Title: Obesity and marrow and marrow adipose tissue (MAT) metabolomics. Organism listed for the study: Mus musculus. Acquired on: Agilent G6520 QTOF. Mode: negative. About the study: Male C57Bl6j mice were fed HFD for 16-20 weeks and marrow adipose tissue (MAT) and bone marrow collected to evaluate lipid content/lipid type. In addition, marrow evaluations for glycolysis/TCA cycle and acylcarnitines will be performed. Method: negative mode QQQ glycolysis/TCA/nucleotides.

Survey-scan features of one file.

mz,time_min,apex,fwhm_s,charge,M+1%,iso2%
330.977,3.02,1.7e3,19,-,-,-
283.071,3.07,3.2e3,8,-,-,-
265.151,3.12,2.1e3,10,-,-,-
248.976,3.17,1.2e5,59,-,-,-
325.187,3.17,4.9e3,11,1,25,9
311.172,3.25,4.6e3,12,1,30,9
297.155,3.33,1.8e3,12,-,-,-
168.991,3.45,6.6e3,13,-,-,-
285.104,3.68,1.9e3,114,-,-,-
283.268,3.71,6.9e4,14,1,20,2
281.252,3.78,6.5e3,13,-,-,-
269.252,3.80,2.7e3,16,-,-,-
255.236,3.94,4.3e4,17,1,19,3
253.221,4.03,2.0e3,16,-,-,-
241.220,4.08,2.5e3,24,-,-,-
227.205,4.24,4.9e3,20,1,18,-
339.038,4.29,1.8e3,108,-,-,-
347.136,4.33,2.3e3,11,-,-,-
285.106,4.36,1.9e3,46,-,-,-
403.201,4.38,3.6e3,25,-,-,-
477.239,4.48,2.7e3,38,-,-,-
193.088,4.49,4.4e3,17,1,18,-
339.038,4.49,1.8e3,23,-,-,-
419.199,4.56,2.5e3,32,-,-,-
199.173,4.59,3.9e3,14,1,16,-
345.160,4.79,2.1e3,13,-,-,-
293.181,4.81,2.0e3,21,1,22,-
325.024,5.04,3.2e3,73,-,-,-
171.141,5.07,2.4e3,32,-,-,-
110.979,5.24,1.9e3,10,-,-,-
289.131,5.25,3.4e3,23,1,19,-
330.923,5.39,1.9e3,164,-,-,-
285.105,5.49,2.3e3,16,-,-,-
217.111,5.88,3.9e3,18,1,13,-
208.074,6.47,1.7e3,192,-,-,-
176.047,6.53,2.7e3,568,-,-,-
285.104,6.55,2.0e3,155,-,-,-
215.095,6.68,2.5e3,12,-,-,-
273.887,6.88,1.9e3,122,-,-,-
207.072,7.00,1.0e4,571,-,-,-
